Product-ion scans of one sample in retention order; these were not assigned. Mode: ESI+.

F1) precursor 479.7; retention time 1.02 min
479.7, 100
347.5, 32
173.5, 12
479.7, 10
126.2, 9
84.1, 5
348.5, 5
125.2, 5
138.2, 4
128.2, 4
231.3, 4
258.3, 4
276.4, 4
245.3, 3

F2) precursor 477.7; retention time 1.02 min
477.7, 100
173.5, 33
459.7, 21
477.7, 14
138.2, 12
287.4, 11
231.3, 11
126.2, 11
165.3, 10
83.1, 9
97.1, 9
195.3, 8
85.1, 8
258.4, 8

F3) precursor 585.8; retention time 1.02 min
204.3, 100
126.2, 65
138.2, 58
186.3, 35
168.2, 26
218.3, 23
188.3, 22
170.2, 22
160.3, 19
144.2, 17
585.8, 16
146.2, 16
111.2, 14
84.1, 12

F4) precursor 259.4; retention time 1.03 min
259.4, 100
244.3, 28
184.3, 26
213.3, 11
185.3, 5
223.3, 5
212.3, 4
151.2, 2
163.2, 2
170.2, 1
208.3, 1
199.3, 1
214.3, 1
259.4, 1

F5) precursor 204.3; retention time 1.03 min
138.2, 100
126.2, 50
144.2, 40
84.1, 39
96.1, 21
98.2, 17
168.2, 11
186.3, 10
97.1, 8
60.1, 7
109.1, 6
69.1, 6
204.3, 5
204.3, 5

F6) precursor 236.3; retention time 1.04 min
138.2, 100
126.2, 63
144.2, 38
84.1, 35
186.3, 21
204.3, 21
168.2, 19
236.4, 16
98.2, 14
96.1, 14
60.1, 7
97.1, 6
236.3, 4
109.1, 4

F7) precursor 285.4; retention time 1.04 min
285.4, 100
197.3, 20
270.4, 18
239.3, 16
252.4, 14
224.3, 11
225.3, 10
239.4, 9
226.4, 5
195.3, 3
138.2, 2
253.4, 2
285.4, 2
249.4, 1

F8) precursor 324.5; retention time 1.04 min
324.5, 100
306.5, 69
292.4, 62
146.2, 60
130.2, 56
74.1, 37
160.3, 33
85.1, 28
274.4, 26
87.1, 22
116.2, 19
98.2, 15
288.4, 11
128.2, 11

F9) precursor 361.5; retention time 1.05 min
361.5, 100
269.4, 22
328.5, 8
296.4, 7
346.5, 6
268.4, 5
244.3, 4
315.4, 3
184.3, 2
297.4, 2
270.4, 2
293.4, 2
331.5, 2
316.4, 2

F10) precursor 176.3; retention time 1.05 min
84.1, 100
116.2, 40
144.2, 27
56.1, 22
176.3, 9
159.2, 6
158.2, 5
98.2, 3
74.1, 3
176.3, 3
144.2, 2
102.2, 2

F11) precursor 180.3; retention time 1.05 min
180.3, 100
107.2, 21
180.3, 21
121.2, 7
120.2, 4
110.1, 3
57.0, 3
148.2, 2
180.3, 2
180.2, 2
153.2, 1
137.2, 1
162.3, 1
98.1, 1

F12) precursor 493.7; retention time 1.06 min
419.6, 100
362.5, 64
173.5, 58
126.2, 46
348.5, 36
401.6, 34
138.2, 34
420.7, 33
437.7, 28
437.6, 25
168.2, 23
170.2, 21
98.2, 20
194.3, 19

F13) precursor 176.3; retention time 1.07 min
84.1, 100
116.2, 40
144.2, 25
56.1, 24
176.3, 7
159.2, 6
158.2, 5
98.2, 3
74.1, 3
176.3, 3
99.1, 2
144.2, 2

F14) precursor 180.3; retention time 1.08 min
180.3, 100
180.3, 31
107.2, 22
120.2, 8
57.0, 6
110.1, 5
121.2, 5
180.3, 5
180.2, 3
153.2, 2
148.2, 2
162.3, 2
137.2, 2
128.2, 1

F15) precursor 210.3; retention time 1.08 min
210.4, 100
210.3, 78
136.2, 56
146.2, 28
114.1, 15
192.3, 14
128.1, 11
118.2, 11
192.3, 7
210.3, 7
173.5, 6
128.1, 6
150.2, 5
137.2, 5

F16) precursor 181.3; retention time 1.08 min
163.2, 100
117.1, 87
123.2, 80
181.3, 76
181.3, 66
112.1, 55
181.3, 47
140.1, 26
58.0, 22
181.3, 20
99.1, 20
59.1, 19
121.2, 16
93.2, 15

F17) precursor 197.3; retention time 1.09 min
65.1, 100
93.1, 36
99.1, 35
129.1, 32
197.3, 16
114.1, 10
197.3, 8
73.0, 8
132.1, 7
179.3, 7
133.2, 6
83.1, 6
73.1, 6
111.2, 5

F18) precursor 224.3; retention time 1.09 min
114.1, 100
142.1, 56
160.1, 24
224.4, 18
132.1, 15
224.4, 10
98.1, 9
57.0, 8
93.2, 8
73.0, 7
165.2, 5
91.0, 4
156.1, 3
224.3, 3

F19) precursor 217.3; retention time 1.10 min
130.2, 100
177.1, 51
60.1, 39
70.1, 36
217.3, 29
217.3, 27
115.1, 24
138.2, 17
55.1, 17
97.2, 15
217.3, 14
69.1, 14
81.2, 13
121.2, 13

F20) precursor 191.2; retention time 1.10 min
65.1, 100
93.1, 40
99.1, 36
129.1, 30
191.2, 12
73.1, 7
63.1, 6
111.2, 5
83.1, 4
106.1, 3
191.3, 3
191.3, 2
85.1, 2

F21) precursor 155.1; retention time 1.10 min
114.1, 100
73.0, 84
91.0, 68
132.1, 23
109.1, 8
95.1, 5
155.3, 3
67.1, 3
155.2, 3
71.1, 2
81.2, 2

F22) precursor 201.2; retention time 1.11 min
132.1, 100
116.1, 40
160.1, 30
70.1, 25
150.1, 20
114.1, 14
178.2, 9
123.2, 9
201.3, 8
151.2, 7
201.3, 7
81.2, 6
57.0, 6
95.2, 6

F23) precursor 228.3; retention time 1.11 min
228.3, 100
168.3, 75
122.2, 60
80.1, 26
150.2, 24
228.4, 22
126.2, 18
95.2, 16
88.1, 13
182.3, 12
228.3, 10
210.3, 9
120.1, 9
136.2, 9

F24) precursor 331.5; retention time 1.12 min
331.5, 100
316.4, 21
256.4, 18
257.4, 14
285.4, 10
129.2, 7
173.5, 5
209.3, 5
331.5, 4
149.2, 4
272.4, 4
168.2, 3
309.2, 3
285.2, 3

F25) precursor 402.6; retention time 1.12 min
173.5, 100
344.5, 70
312.5, 70
363.5, 49
371.6, 49
138.2, 49
294.4, 42
386.6, 40
155.2, 39
372.5, 39
313.4, 38
97.2, 38
194.3, 37
127.2, 37

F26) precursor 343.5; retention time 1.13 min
343.5, 100
297.4, 11
297.4, 9
328.5, 9
283.4, 8
282.4, 7
310.4, 6
255.4, 6
253.4, 4
247.4, 3
311.4, 3
284.4, 2
265.4, 2
251.4, 2

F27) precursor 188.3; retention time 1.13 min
85.1, 100
111.2, 67
128.2, 54
83.1, 53
60.1, 47
72.1, 33
84.1, 30
129.2, 25
146.2, 23
86.1, 22
188.3, 21
188.3, 19
55.1, 19
110.2, 17

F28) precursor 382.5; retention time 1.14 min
138.2, 100
204.3, 81
186.3, 58
126.2, 37
144.2, 36
168.2, 29
190.3, 14
382.6, 9
98.2, 9
139.2, 8
205.3, 7
111.2, 7
84.1, 5
127.2, 5

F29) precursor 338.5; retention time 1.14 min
338.5, 100
160.3, 96
306.5, 35
320.5, 30
74.1, 29
118.2, 23
144.2, 20
204.3, 20
338.5, 20
88.2, 15
98.2, 14
105.2, 14
130.2, 12
142.2, 11

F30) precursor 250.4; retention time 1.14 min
250.4, 100
138.2, 49
250.4, 38
250.4, 21
232.3, 20
126.2, 13
144.2, 12
84.1, 11
218.3, 11
168.2, 9
186.3, 8
204.3, 7
250.3, 7
98.2, 7

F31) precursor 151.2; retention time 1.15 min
89.1, 100
151.3, 15
123.2, 12
98.6, 11
87.1, 9
151.2, 9
151.2, 8
96.1, 8
151.2, 6
105.2, 6
95.2, 6
67.1, 5
79.1, 4
128.1, 4

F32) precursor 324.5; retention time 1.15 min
292.4, 100
324.5, 68
130.2, 66
324.5, 52
146.2, 22
87.1, 20
74.1, 18
324.5, 18
274.4, 16
98.2, 16
324.5, 15
260.4, 13
293.4, 12
306.5, 12

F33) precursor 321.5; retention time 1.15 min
235.3, 100
321.5, 96
253.4, 85
193.3, 78
321.5, 72
194.3, 71
290.4, 59
321.5, 56
289.4, 48
135.2, 45
303.5, 45
321.4, 38
304.4, 38
162.3, 35

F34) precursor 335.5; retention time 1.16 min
335.5, 100
335.6, 72
162.3, 68
304.5, 34
335.5, 27
335.5, 20
173.5, 18
303.5, 18
174.3, 15
194.3, 14
144.2, 12
317.5, 12
124.2, 9
160.3, 8

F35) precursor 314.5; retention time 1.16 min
229.3, 100
127.2, 94
265.4, 86
314.5, 85
314.5, 64
149.2, 58
115.2, 52
97.1, 50
85.1, 43
133.2, 29
211.3, 28
139.2, 27
314.5, 27
73.1, 25

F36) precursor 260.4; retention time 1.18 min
260.4, 100
214.3, 31
152.2, 25
182.3, 16
224.3, 14
154.2, 13
160.3, 9
200.3, 8
186.3, 8
164.2, 7
122.2, 7
136.2, 7
212.3, 5
124.2, 5

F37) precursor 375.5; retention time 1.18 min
332.5, 100
317.4, 43
311.4, 38
343.5, 31
316.4, 27
312.4, 23
361.5, 21
245.4, 19
258.4, 17
283.4, 16
257.4, 16
138.2, 15
284.4, 13
173.5, 13

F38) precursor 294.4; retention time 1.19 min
294.5, 100
262.4, 56
294.4, 29
294.4, 24
212.2, 20
244.4, 18
84.2, 16
294.5, 14
132.1, 11
276.4, 9
230.2, 8
138.2, 7
144.2, 6
134.2, 6

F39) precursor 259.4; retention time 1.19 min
214.3, 100
152.2, 79
182.3, 55
154.2, 47
224.3, 39
200.3, 29
160.3, 26
136.2, 25
164.2, 24
122.2, 23
116.2, 22
186.3, 22
242.3, 21
94.2, 18

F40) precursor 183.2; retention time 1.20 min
114.1, 100
132.1, 57
73.0, 23
160.1, 19
57.0, 13
142.1, 13
91.0, 12
155.1, 7
123.2, 7
119.1, 6
183.3, 4
173.5, 3
95.2, 3
95.1, 2

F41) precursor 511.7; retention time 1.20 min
511.7, 100
493.7, 41
287.4, 26
494.7, 23
215.3, 14
173.5, 14
261.4, 13
511.8, 12
199.3, 12
233.3, 12
217.3, 12
97.1, 11
165.2, 11
243.3, 10

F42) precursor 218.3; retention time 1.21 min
138.2, 100
218.3, 96
177.1, 87
126.2, 54
115.1, 46
84.1, 41
96.1, 26
99.1, 22
158.2, 22
98.2, 21
182.3, 18
218.3, 18
218.4, 17
140.2, 15

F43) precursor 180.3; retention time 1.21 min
180.3, 100
57.0, 56
180.3, 46
162.3, 43
120.2, 34
134.2, 17
114.1, 10
173.5, 8
98.1, 8
180.2, 7
116.1, 7
103.1, 7
148.2, 6
117.1, 5

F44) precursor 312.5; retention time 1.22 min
312.5, 100
249.1, 44
193.1, 22
312.5, 22
175.1, 21
231.1, 15
85.0, 15
312.5, 14
173.5, 14
221.1, 13
267.2, 12
272.4, 11
312.5, 11
173.5, 10

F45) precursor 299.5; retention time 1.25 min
299.5, 100
252.4, 19
225.3, 14
224.3, 13
253.4, 13
284.4, 10
239.4, 10
255.4, 4
193.3, 2
267.4, 2
185.3, 2
254.1, 2
277.2, 2
192.1, 2

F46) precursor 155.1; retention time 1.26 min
114.1, 100
73.0, 77
91.0, 68
132.1, 24
114.2, 9
109.1, 9
95.1, 7
137.2, 5
155.3, 4
67.1, 3
109.2, 3
81.2, 3
155.2, 3
127.2, 3

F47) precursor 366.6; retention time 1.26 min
366.6, 100
366.6, 57
188.3, 47
366.5, 43
174.3, 34
83.1, 24
173.5, 23
112.2, 22
124.2, 21
88.2, 20
349.4, 16
85.1, 14
179.2, 14
132.2, 13

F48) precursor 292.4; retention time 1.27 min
292.4, 100
292.5, 26
292.4, 16
192.3, 11
173.5, 5
260.4, 3
215.2, 3
87.1, 3
249.4, 3
114.2, 3
126.2, 2
231.3, 2
274.4, 2
74.1, 2

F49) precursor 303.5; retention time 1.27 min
303.5, 100
303.5, 44
303.4, 34
303.4, 30
263.3, 12
243.4, 12
285.4, 8
235.3, 7
271.4, 6
303.5, 6
303.5, 6
85.1, 6
173.5, 5
253.4, 5

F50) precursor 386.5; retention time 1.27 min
169.2, 100
155.2, 75
99.1, 39
85.1, 37
127.2, 33
87.1, 29
187.2, 27
111.2, 26
83.1, 25
173.5, 21
97.1, 21
205.3, 19
129.2, 17
75.1, 17

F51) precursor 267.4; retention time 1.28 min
197.2, 100
169.2, 76
208.3, 68
250.4, 60
173.5, 57
127.2, 51
194.3, 50
111.2, 46
222.4, 38
251.4, 28
183.2, 27
152.2, 27
124.2, 24
166.3, 24

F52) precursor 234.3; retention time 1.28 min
234.4, 100
234.3, 74
194.1, 39
234.4, 28
171.1, 13
234.4, 13
189.1, 13
99.1, 13
212.2, 12
114.1, 8
71.1, 6
83.1, 6
111.2, 6
124.2, 5

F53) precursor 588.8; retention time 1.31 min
588.8, 100
293.4, 72
570.8, 15
294.4, 12
343.5, 9
571.8, 6
173.5, 6
361.5, 6
233.3, 5
246.3, 4
588.8, 4
204.3, 3
204.3, 2
126.2, 2

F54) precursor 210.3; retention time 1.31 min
210.3, 100
210.4, 50
195.3, 34
146.2, 15
210.3, 13
126.2, 8
154.2, 5
118.2, 5
192.3, 4
210.3, 4
128.1, 4
57.1, 4
192.3, 3
173.5, 3

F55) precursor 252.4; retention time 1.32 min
252.4, 100
252.4, 25
212.2, 16
252.4, 16
194.1, 9
188.1, 8
234.3, 8
252.4, 7
132.1, 7
234.4, 5
220.3, 4
171.1, 4
235.3, 4
252.3, 4

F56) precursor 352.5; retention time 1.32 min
174.3, 100
352.5, 53
352.5, 44
98.2, 25
160.3, 23
142.2, 19
88.2, 18
132.2, 18
320.5, 17
118.2, 17
173.5, 15
74.1, 15
335.5, 12
116.2, 10

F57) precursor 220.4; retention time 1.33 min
220.4, 100
220.4, 19
120.2, 18
128.2, 15
174.3, 11
220.3, 11
170.2, 10
188.3, 9
88.2, 9
110.2, 8
202.3, 8
146.2, 7
220.4, 7
116.2, 5

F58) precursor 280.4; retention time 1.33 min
280.4, 100
280.5, 53
280.4, 20
280.4, 19
280.4, 17
212.2, 8
173.5, 8
220.3, 7
263.4, 7
234.2, 6
248.4, 4
235.2, 4
220.4, 4
172.1, 4

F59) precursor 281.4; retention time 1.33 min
281.4, 100
263.4, 43
281.4, 28
245.4, 20
281.5, 15
263.4, 12
173.5, 11
194.1, 10
120.2, 8
134.2, 7
245.3, 7
122.2, 6
81.2, 6
221.3, 5

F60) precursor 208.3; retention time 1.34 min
85.0, 100
103.1, 22
208.3, 17
126.1, 16
144.1, 15
208.3, 10
121.1, 10
208.4, 9
208.3, 3
57.0, 3

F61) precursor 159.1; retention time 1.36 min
159.2, 100
56.0, 72
115.1, 46
73.0, 23
91.0, 17
85.1, 17
99.1, 16
118.1, 15
142.3, 14
69.1, 14
91.1, 12
71.1, 12
136.1, 12
154.1, 11

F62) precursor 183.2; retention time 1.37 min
114.1, 100
132.1, 55
73.0, 19
160.1, 19
57.0, 12
142.1, 12
91.0, 11
155.1, 8
123.2, 7
119.1, 6
183.3, 3
95.2, 3
109.2, 3
183.3, 3

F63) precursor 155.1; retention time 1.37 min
114.1, 100
73.0, 80
91.0, 67
132.1, 22
114.2, 9
109.1, 9
95.1, 5
155.3, 4
95.1, 4
67.1, 4
81.2, 3
127.2, 3
155.2, 3
73.1, 3

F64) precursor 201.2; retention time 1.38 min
132.1, 100
150.1, 61
178.2, 26
160.1, 23
114.1, 19
116.1, 17
123.2, 15
95.2, 12
156.1, 11
151.2, 10
173.2, 10
81.2, 9
134.1, 6
178.1, 6

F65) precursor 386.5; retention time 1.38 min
155.2, 100
173.2, 49
85.1, 20
113.1, 15
131.2, 15
191.2, 15
111.2, 13
127.2, 11
83.1, 9
173.5, 8
87.1, 7
99.1, 6
156.2, 6
145.2, 6

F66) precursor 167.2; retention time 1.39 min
85.0, 100
103.1, 25
57.0, 11
121.1, 10
167.3, 10
107.2, 8
167.2, 7
167.3, 7
57.1, 7
93.2, 6
167.2, 6
79.1, 6
139.2, 6
149.2, 6

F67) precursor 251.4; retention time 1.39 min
251.4, 100
161.3, 33
251.4, 26
251.4, 25
189.3, 18
233.3, 17
123.2, 15
59.1, 13
101.2, 12
188.1, 7
251.4, 5
233.3, 4
215.3, 4
233.4, 3

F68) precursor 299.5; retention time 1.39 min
202.3, 100
238.1, 98
83.1, 91
111.2, 75
209.1, 73
227.4, 72
286.4, 67
70.1, 66
237.1, 65
223.3, 62
226.3, 61
251.4, 58
145.2, 53
269.4, 52

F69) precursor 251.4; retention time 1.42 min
251.4, 100
161.3, 32
251.4, 28
233.3, 20
189.3, 18
251.4, 17
59.1, 15
123.2, 10
188.1, 7
101.2, 7
215.3, 5
233.4, 5
207.3, 5
251.4, 4

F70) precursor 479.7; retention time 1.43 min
138.2, 100
204.3, 90
186.3, 46
168.2, 35
126.2, 24
144.2, 17
139.2, 8
205.3, 6
146.3, 6
98.2, 5
479.6, 5
479.7, 5
173.5, 4
276.4, 4

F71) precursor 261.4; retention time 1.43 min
261.4, 100
172.2, 61
261.4, 48
110.2, 44
211.3, 41
169.3, 41
229.3, 36
243.4, 30
151.2, 25
98.2, 23
152.2, 18
197.3, 16
183.3, 16
101.1, 16

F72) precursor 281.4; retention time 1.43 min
281.4, 100
263.4, 37
245.4, 36
281.4, 24
123.2, 17
281.5, 9
281.5, 7
173.5, 6
263.4, 5
122.2, 5
281.3, 5
194.1, 4
133.2, 4
109.2, 3

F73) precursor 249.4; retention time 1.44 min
249.4, 100
187.3, 46
231.3, 24
249.4, 23
172.3, 19
158.3, 16
202.3, 15
144.2, 11
213.3, 10
203.3, 9
249.3, 8
249.4, 7
85.0, 6
87.1, 6

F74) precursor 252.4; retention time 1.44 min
252.4, 100
234.3, 39
252.4, 35
252.4, 17
252.4, 14
212.2, 12
194.1, 9
188.1, 6
173.5, 6
132.1, 6
234.4, 6
230.2, 4
136.2, 4
189.1, 4

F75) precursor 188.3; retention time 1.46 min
128.2, 100
111.2, 61
170.2, 38
83.1, 33
84.1, 26
126.2, 17
110.2, 15
82.1, 14
86.1, 8
60.1, 8
98.2, 7
152.2, 6
55.1, 6
188.3, 4

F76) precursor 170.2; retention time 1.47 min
128.2, 100
111.2, 74
83.1, 59
82.1, 22
110.2, 21
84.1, 18
55.1, 15
170.3, 11
86.1, 10
170.2, 10
115.1, 9
98.2, 7
152.2, 6
170.3, 6

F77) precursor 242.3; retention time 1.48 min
160.1, 100
132.1, 86
242.3, 67
116.1, 55
178.2, 30
242.4, 19
150.1, 18
242.4, 17
242.4, 8
134.1, 6
150.2, 5
182.3, 5
224.4, 4
194.3, 4

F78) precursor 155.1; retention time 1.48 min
73.0, 100
114.1, 98
91.0, 86
132.1, 55
109.1, 21
114.2, 12
51.1, 11
95.1, 8
155.2, 8
65.1, 8
155.3, 7
67.1, 6
155.1, 5
81.2, 5

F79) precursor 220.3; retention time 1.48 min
220.4, 100
128.2, 52
170.2, 47
111.2, 25
220.4, 19
126.2, 18
220.4, 16
84.1, 15
120.2, 15
86.1, 11
83.1, 11
220.3, 10
188.3, 10
60.1, 8

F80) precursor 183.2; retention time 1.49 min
114.1, 100
142.1, 18
132.1, 18
57.0, 16
73.0, 11
91.0, 8
160.1, 7
98.1, 5
123.2, 5
119.1, 5
95.2, 2
183.3, 2
119.1, 2
183.3, 2

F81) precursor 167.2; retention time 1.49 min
121.2, 100
85.0, 81
103.1, 20
120.2, 13
107.2, 9
167.2, 9
121.1, 9
79.1, 8
104.2, 8
167.3, 8
154.2, 8
167.3, 7
93.2, 6
149.2, 6

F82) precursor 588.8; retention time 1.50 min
588.8, 100
222.3, 57
520.7, 53
224.3, 48
552.8, 30
238.3, 29
347.5, 28
488.6, 20
521.7, 19
173.5, 15
553.8, 14
225.3, 9
235.3, 9
348.5, 8

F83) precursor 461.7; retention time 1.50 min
242.3, 100
173.5, 32
243.3, 9
427.5, 8
427.5, 6
166.3, 6
138.2, 6
461.6, 6
120.2, 5
258.4, 5
68.6, 4
71.9, 4
133.2, 4
190.2, 4

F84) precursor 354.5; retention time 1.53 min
75.1, 100
354.5, 81
354.6, 33
85.1, 26
267.2, 18
173.5, 17
249.1, 17
354.5, 17
354.5, 16
337.5, 16
173.5, 15
354.5, 15
101.2, 13
73.1, 12

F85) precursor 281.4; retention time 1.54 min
281.4, 100
245.4, 37
263.4, 29
281.4, 15
123.2, 12
215.3, 11
197.2, 9
281.5, 8
173.5, 6
169.2, 6
264.4, 4
122.2, 4
194.1, 3
229.3, 3

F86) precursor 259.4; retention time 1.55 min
130.2, 100
70.1, 61
242.3, 26
173.1, 21
84.1, 18
259.4, 17
259.4, 14
259.3, 10
155.1, 9
130.2, 5
173.1, 5
95.2, 5
137.1, 5
196.2, 5

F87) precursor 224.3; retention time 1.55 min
114.1, 100
160.1, 56
132.1, 55
224.4, 37
142.1, 34
224.4, 22
93.2, 17
165.2, 11
73.0, 10
155.1, 8
57.0, 8
121.2, 7
156.1, 7
91.0, 7

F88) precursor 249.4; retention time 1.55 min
249.4, 100
249.4, 14
187.3, 12
231.3, 10
249.3, 7
249.3, 6
232.3, 5
111.2, 5
139.2, 5
202.3, 5
172.3, 5
173.5, 4
158.3, 4
232.4, 4

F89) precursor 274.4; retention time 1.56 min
274.4, 100
274.4, 52
228.3, 21
274.4, 12
200.3, 12
182.3, 11
238.3, 10
152.2, 10
173.5, 9
274.5, 9
164.2, 5
196.3, 4
154.2, 4
174.3, 4

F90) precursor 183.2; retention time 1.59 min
114.1, 100
132.1, 56
160.1, 20
73.0, 20
91.0, 12
57.0, 12
142.1, 12
155.1, 7
119.1, 7
123.2, 6
95.2, 4
173.5, 3
183.3, 3
81.2, 3

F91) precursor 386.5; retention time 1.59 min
155.2, 100
173.2, 45
85.1, 19
113.1, 17
191.2, 13
111.2, 13
87.1, 9
131.2, 9
83.1, 9
99.1, 8
141.2, 7
127.2, 7
159.2, 7
386.6, 6

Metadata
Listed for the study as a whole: Synechococcus, environmental samples
Acquired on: Orbitrap ID-X
Study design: Interlaboratory comparison of LC-MS analysis of marine dissolved organic matter and algal extracts. Samples include algal extracts (A), a mixture (M), and dilutions/mixtures thereof, with blanks and QC mixes measured in triplicate in positive mode.
Extract: PPL solid-phase extraction
Method: Orbitrap ID-X, positive mode, MS2
Data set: DOM Interlab-LCMS 2021 - lab13
